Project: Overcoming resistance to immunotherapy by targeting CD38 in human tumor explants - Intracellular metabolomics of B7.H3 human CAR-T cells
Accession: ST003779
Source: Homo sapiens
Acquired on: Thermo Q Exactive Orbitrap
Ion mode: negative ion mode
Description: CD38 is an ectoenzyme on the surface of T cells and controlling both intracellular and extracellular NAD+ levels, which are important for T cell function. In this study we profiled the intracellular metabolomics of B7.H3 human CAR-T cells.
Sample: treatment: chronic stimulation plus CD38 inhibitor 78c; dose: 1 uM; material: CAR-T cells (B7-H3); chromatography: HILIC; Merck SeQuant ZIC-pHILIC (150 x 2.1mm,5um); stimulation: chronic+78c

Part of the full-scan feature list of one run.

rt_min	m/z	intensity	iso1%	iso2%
3.09	121.029	1.0e7	8	-
3.19	94.980	1.6e7	-	-
3.19	353.049	4.3e6	21	4
3.23	94.980	1.7e7	-	-
3.23	259.045	6.1e6	11	3
3.29	111.008	8.7e6	5	-
3.33	212.056	1.5e6	11	-
3.42	193.061	1.8e6	11	-
3.52	183.066	3.1e6	10	-
3.54	94.980	1.9e7	1	-
3.58	132.056	1.6e6	-	-
3.70	145.014	1.9e6	-	-
3.72	229.035	5.5e6	10	2
3.75	211.072	4.9e6	10	-
3.79	129.019	1.9e7	6	1
3.79	101.024	2.5e6	4	-
3.81	111.008	3.0e6	-	-
3.85	99.009	2.2e6	4	-
4.04	169.062	2.5e6	11	-
4.04	245.030	2.4e6	10	24
4.04	127.003	2.3e6	-	-
4.08	153.067	2.0e7	8	-
4.10	229.082	1.5e6	11	-
4.12	227.067	2.0e6	10	-
4.12	124.059	2.0e6	4	-
4.14	511.131	5.5e6	23	5
4.18	123.056	3.0e7	7	-
4.18	94.980	2.1e7	-	-
4.18	255.062	1.3e7	11	2
4.18	121.040	5.9e6	7	-
4.18	183.077	3.0e6	10	-
4.20	111.008	3.4e6	6	-
4.24	154.998	3.0e6	7	-
4.26	135.056	8.4e6	8	-
4.30	147.030	3.4e6	7	-
4.30	75.009	2.2e6	-	-
4.37	141.067	1.6e6	-	-
4.41	107.036	5.9e6	-	-
4.41	106.041	5.3e6	6	-
4.41	145.052	2.6e6	8	-
4.41	121.052	2.2e6	-	-
4.41	163.062	2.0e6	-	-
4.45	94.980	1.9e7	-	-
4.47	132.056	3.4e6	-	-
4.47	172.958	3.0e6	-	-
4.47	171.067	2.1e6	-	-
4.47	131.036	2.0e6	-	-
4.47	232.924	1.9e6	-	-
4.47	148.051	1.7e6	-	-
4.49	76.970	1.5e6	-	-
4.53	543.109	3.3e6	24	6
4.57	94.980	2.1e7	-	-
4.57	73.029	2.3e6	-	-
4.59	189.004	1.5e6	-	-
4.60	243.050	5.8e6	-	-
4.60	132.056	2.7e6	-	-
4.60	145.052	2.5e6	-	-
4.60	121.052	2.0e6	-	-
4.60	151.003	2.0e6	9	-
4.60	176.028	1.8e6	-	-
4.62	110.975	3.3e6	-	-
4.62	399.024	3.1e6	14	4
4.62	288.044	2.2e6	-	-
4.66	509.078	4.7e6	21	-
4.66	477.052	2.8e6	18	-
4.68	175.024	2.5e7	-	-
4.68	287.040	1.9e7	-	-
4.68	129.019	8.2e6	6	-
4.68	115.003	2.6e6	6	-
4.68	227.019	2.5e6	-	-
4.84	307.112	1.9e6	-	-
4.86	94.980	1.9e7	-	-
4.87	164.071	3.5e6	10	-
4.87	232.924	1.8e6	-	-
4.91	174.099	2.0e7	-	-
4.93	94.980	1.8e7	-	-
5.09	107.036	8.9e6	4	-
5.09	106.041	8.8e6	-	-
5.09	132.057	4.7e6	-	-
5.09	145.052	4.1e6	-	-
5.09	171.067	3.0e6	-	-
5.09	121.052	2.9e6	-	-
5.09	131.036	2.6e6	-	-
5.09	118.041	2.2e6	-	-
5.09	157.052	2.2e6	-	-
5.09	135.056	2.2e6	-	-
5.09	148.051	2.0e6	-	-
5.09	163.062	1.8e6	-	-
5.09	133.052	1.7e6	-	-
5.09	130.041	1.7e6	-	-
5.09	159.067	1.6e6	-	-
5.15	413.083	4.2e6	-	-
5.17	94.980	1.8e7	-	-
5.18	107.036	1.0e7	4	20
5.18	106.041	8.1e6	-	-
5.18	132.056	5.4e6	-	-
5.18	145.052	5.1e6	-	-
5.18	121.052	4.1e6	-	-
5.18	131.036	3.4e6	-	-
5.18	148.051	3.1e6	-	-
5.18	122.036	3.0e6	-	-
5.18	163.062	2.9e6	-	-
5.18	171.067	2.8e6	-	-
5.18	118.041	2.6e6	-	-
5.18	133.052	2.5e6	-	-
5.18	232.924	2.5e6	-	-
5.18	134.036	2.2e6	-	-
5.18	175.062	2.0e6	-	-
5.18	136.051	2.0e6	-	-
5.18	157.052	1.9e6	-	-
5.18	159.067	1.9e6	-	-
5.18	135.056	1.5e6	-	-
5.22	91.040	2.6e6	3	-
5.28	106.041	4.7e6	-	-
5.28	132.056	3.2e6	-	-
5.28	145.052	3.2e6	-	-
5.28	121.052	2.3e6	-	-
5.28	163.062	1.8e6	-	-
5.28	110.024	1.7e6	-	-
5.28	225.051	1.7e6	10	-
5.30	259.045	4.1e6	-	-
5.30	200.056	2.2e6	-	-
5.32	229.083	4.0e6	-	-
5.38	359.062	3.7e6	17	3
5.38	171.077	3.2e6	-	-
5.40	251.003	2.6e6	-	-
5.40	302.068	1.9e6	-	-
5.42	107.036	9.0e6	5	20
5.42	106.041	6.6e6	-	-
5.42	132.056	5.3e6	-	-
5.42	145.052	3.8e6	-	-
5.42	171.067	2.7e6	-	-
5.42	157.052	2.0e6	-	-
5.42	133.052	1.9e6	-	-
5.42	118.041	1.8e6	-	-
5.44	147.030	2.3e7	5	-
5.44	303.052	6.7e6	11	-
5.44	172.958	4.2e6	-	-
5.44	232.924	3.1e6	-	-
5.44	121.052	3.0e6	-	-
5.44	163.062	2.6e6	7	-
5.44	135.056	2.6e6	-	-
5.44	148.051	2.3e6	-	-
5.44	131.036	2.2e6	-	-
5.44	122.036	2.0e6	-	-
5.44	136.051	1.6e6	-	-
5.44	302.056	1.6e6	-	-
5.44	175.062	1.5e6	-	-
5.47	245.047	4.3e6	9	-
5.47	146.046	4.2e6	5	-
5.47	166.054	2.6e6	-	-
5.47	100.985	1.6e6	-	-
5.51	94.980	1.8e7	1	-
5.51	89.024	1.0e7	-	-
5.53	137.104	1.7e7	-	-
5.53	130.087	1.0e7	7	-
5.61	89.024	1.1e7	-	-
5.63	305.051	1.9e7	12	-
5.63	245.030	4.0e6	-	-
5.65	166.054	1.8e6	-	-
5.73	94.980	1.4e7	-	-
5.79	94.980	1.4e7	-	-
5.80	107.036	4.8e6	-	-
5.80	106.041	3.6e6	-	-
5.80	132.056	3.2e6	-	-
5.80	145.052	2.5e6	-	-
5.80	166.054	2.1e6	-	-
5.80	171.067	1.8e6	-	-
5.80	121.052	1.7e6	-	-
5.86	187.042	1.9e6	-	-
5.94	145.014	3.2e6	-	-
5.96	130.087	6.6e6	8	-
5.98	137.104	1.1e7	-	-
6.02	229.082	1.6e6	11	-
6.31	254.015	3.4e6	7	-
6.31	233.030	1.6e6	-	-
6.33	154.057	3.0e6	-	-
6.39	94.980	2.6e6	-	-
6.41	365.036	1.2e7	13	-
6.43	128.035	6.4e6	6	-
6.54	173.009	1.1e8	7	1
6.54	128.035	9.3e7	5	1
6.54	111.008	1.0e7	6	-
6.54	171.077	4.7e6	7	3
6.56	153.067	1.1e7	8	-
6.56	273.072	3.1e6	12	-
6.56	151.051	2.4e6	9	-
6.56	291.035	2.3e6	13	-
6.56	165.067	2.2e6	10	-
6.56	231.050	2.1e6	12	-
6.56	109.040	2.1e6	9	-
6.60	147.030	2.8e7	6	1
6.60	94.980	9.8e6	-	-
6.60	87.009	6.3e6	2	-
6.60	142.998	1.9e6	6	-
6.60	246.061	1.7e6	12	-
6.60	305.051	1.5e6	12	-
6.62	139.999	1.5e6	5	-
6.64	339.057	2.5e6	13	4
6.66	150.067	4.4e6	9	-
6.66	152.083	4.0e6	8	-
6.66	135.056	2.4e6	9	-
6.68	124.988	2.0e6	6	-
6.68	335.062	1.7e6	12	-
6.72	187.024	3.0e6	7	-
6.74	94.980	1.4e7	-	-
6.74	119.035	2.6e6	5	-
6.76	172.025	8.1e6	7	-
6.76	101.024	2.5e6	5	-
6.77	383.046	2.7e6	14	4
6.85	89.024	2.0e6	-	-
6.87	200.020	1.4e7	8	1
6.97	165.067	2.5e6	10	-
6.99	275.040	2.6e6	10	-
7.01	75.009	4.5e6	3	-
7.01	159.010	1.6e6	-	-
7.09	116.071	2.6e6	5	-
7.11	122.085	7.5e6	-	-
7.11	181.025	5.1e6	8	-
7.14	229.082	8.0e6	10	1
7.14	301.067	1.7e6	13	-
7.14	166.054	1.7e6	-	-
7.16	191.019	1.4e7	7	1
7.16	129.019	9.1e6	6	1
7.16	372.970	3.6e6	14	6
7.18	94.980	1.6e7	-	-
7.18	294.993	2.5e6	5	4
7.20	115.003	7.6e6	4	1
7.26	233.030	1.2e7	8	2
7.30	273.072	2.0e6	12	-
7.30	166.054	1.6e6	-	-
7.38	114.056	2.8e6	5	-
7.40	305.051	8.1e6	12	-
7.40	120.070	5.3e6	-	-
7.40	183.077	2.5e6	-	-
7.45	255.062	1.1e7	10	1
7.45	153.067	3.4e6	8	-
7.47	245.077	2.5e6	11	-
7.49	275.040	2.4e6	10	-
7.51	171.030	4.6e6	8	-
7.51	215.019	2.2e6	9	-
7.53	261.061	2.7e7	11	2
7.53	443.012	1.5e6	17	8
7.55	365.035	1.9e6	13	-
7.57	217.035	2.5e6	6	4
7.57	180.066	2.3e6	10	-
7.59	190.093	1.2e7	-	-
7.59	375.074	4.2e6	15	-
7.65	105.019	1.2e7	3	-
7.65	219.031	5.3e6	7	2
7.65	172.958	2.7e6	-	-
7.67	214.035	4.3e6	9	-
7.69	94.980	1.7e7	-	-
7.80	233.030	1.8e6	-	-
7.82	187.024	2.2e6	-	-
7.88	94.980	1.7e7	-	-
7.88	190.035	1.4e7	7	-
7.96	130.014	1.1e7	5	1
7.98	94.980	1.7e7	-	-
8.00	272.088	1.9e6	10	-
8.01	127.003	5.5e7	5	-
8.01	170.993	4.8e7	7	1
8.05	128.007	2.9e6	-	-
8.07	327.047	5.0e6	13	-
8.09	129.019	1.8e6	-	-
8.09	153.067	1.5e6	8	-
8.13	351.073	2.1e6	12	-
8.15	336.074	1.6e6	14	-
8.17	362.053	2.3e6	13	-
8.17	344.975	2.2e6	15	6
8.17	129.019	1.7e6	-	-
8.23	362.986	1.7e6	14	8
8.27	363.037	2.2e6	-	-
8.27	345.026	2.1e6	-	-
8.32	201.051	5.5e6	9	-
8.32	145.014	2.4e6	-	-
8.36	94.980	1.8e7	-	-
8.36	178.072	3.7e6	-	-
8.42	339.073	7.9e6	14	3
8.42	338.061	4.7e6	-	-
8.42	309.052	3.3e6	-	-
8.42	338.077	2.0e6	-	-
8.42	135.023	1.7e6	-	-
8.44	165.040	1.6e8	5	1
8.44	197.807	2.5e6	-	-
8.44	329.072	2.5e6	15	-
8.44	135.034	2.1e6	-	-
8.44	195.810	2.1e6	-	-
8.44	160.842	1.6e6	-	-
8.44	313.023	1.6e6	-	-
8.44	199.805	1.5e6	-	-
8.46	96.970	1.1e7	-	-
8.46	349.038	2.4e6	-	-
8.46	321.043	2.2e6	16	-
8.46	351.054	1.6e6	-	-
8.48	135.030	4.1e8	4	1
8.48	309.063	7.3e7	10	2
8.48	308.066	1.7e7	-	-
8.48	94.980	1.4e7	-	-
8.48	271.066	2.8e6	-	-
8.48	341.018	2.3e6	12	-
8.50	279.052	2.5e8	9	2
8.50	278.056	6.4e7	-	-
8.50	337.058	4.2e7	-	-
8.50	336.061	1.1e7	-	-
8.50	327.056	6.4e6	11	-
8.50	299.061	2.9e6	15	-
8.52	307.047	2.6e8	10	2
8.52	306.051	6.4e7	-	-
8.52	263.057	1.0e7	9	-
8.52	291.052	2.6e6	-	-
8.52	135.025	2.1e6	-	-
8.53	335.042	1.3e8	12	2
8.53	334.046	3.5e7	-	-
8.53	202.035	4.2e6	21	-
8.53	146.017	4.1e6	-	-
8.53	129.019	3.8e6	-	-
8.53	262.061	2.5e6	-	-
8.53	277.037	1.6e6	29	104
8.55	163.024	2.3e8	5	1
8.55	103.003	5.0e7	4	1
8.55	98.967	8.7e6	-	-
8.55	242.066	5.1e6	14	-
8.55	363.037	3.5e6	17	-
8.55	133.014	3.3e6	-	-
8.55	75.009	2.6e6	-	-
8.55	317.031	1.9e6	-	-
8.55	189.040	1.6e6	-	-
8.57	173.009	4.2e7	7	1
8.57	239.003	1.1e7	-	-
8.57	266.998	8.9e6	-	-
8.57	142.998	6.8e6	-	-
8.57	269.013	3.6e6	-	-
8.57	238.007	2.7e6	-	-
8.57	147.029	2.5e6	-	-
8.57	266.001	2.4e6	-	-
8.57	316.980	2.0e6	-	-
8.57	362.986	1.6e6	-	-
8.59	334.058	7.1e6	12	-
8.59	219.050	6.7e6	10	-
8.59	145.007	3.3e6	-	-
8.59	217.035	3.2e6	10	-
8.59	344.975	2.5e6	-	-
8.59	333.062	1.7e6	-	-
8.61	146.017	4.3e7	-	-
8.61	96.969	2.4e7	2	-
8.61	362.053	9.3e6	13	4
8.61	361.057	3.0e6	-	-
8.61	309.045	2.7e6	-	-
8.61	245.077	2.1e6	-	-
8.61	145.060	1.7e6	-	-
8.63	351.037	2.4e6	-	-
8.63	144.994	1.9e6	-	-
8.63	320.062	1.7e6	-	-
8.63	145.032	1.7e6	-	-
8.63	351.073	1.7e6	-	-
8.63	247.994	1.6e6	-	-
8.63	261.072	1.5e6	-	-
8.65	190.035	1.4e8	7	1
8.65	160.025	8.4e6	-	-
8.65	71.014	5.5e6	-	-
8.65	144.006	4.8e6	-	-
8.65	294.009	4.6e6	6	-
8.65	118.051	4.0e6	-	-
8.65	381.078	1.6e6	-	-
8.67	145.014	1.3e9	6	1
8.67	115.003	3.8e7	4	1
8.67	214.996	1.7e7	8	32
8.67	180.990	1.4e7	8	33
8.67	161.009	1.1e7	6	-
8.67	88.040	1.0e7	5	-
8.67	87.008	8.8e6	-	-
8.67	88.004	8.2e6	3	-
8.67	92.928	6.0e6	-	-
8.67	99.008	4.2e6	-	-
8.67	196.985	3.7e6	-	-
8.67	226.012	2.9e6	-	-
8.67	222.991	2.6e6	-	-
8.69	189.051	2.1e6	-	-
8.69	117.019	1.9e6	-	-
8.71	96.969	2.7e7	-	-
8.71	88.040	1.1e7	5	-
8.71	145.009	7.1e6	-	-
8.71	390.048	2.3e6	20	-
8.71	145.023	1.8e6	-	-
8.73	134.046	1.7e6	-	-
8.75	391.032	1.7e6	17	-
8.76	94.925	4.1e6	-	-
8.76	85.029	2.6e6	-	-
8.78	123.061	3.3e6	-	-
8.78	128.035	1.6e6	-	-
8.80	286.911	3.6e6	-	-
8.82	129.019	4.2e7	6	1
8.82	191.019	2.0e7	6	-
8.82	208.934	1.3e7	-	-
8.82	98.967	1.1e7	-	-
8.82	210.931	4.8e6	-	-
8.82	198.954	4.5e6	-	-
8.82	330.918	2.6e6	24	37
8.82	232.924	2.6e6	-	-
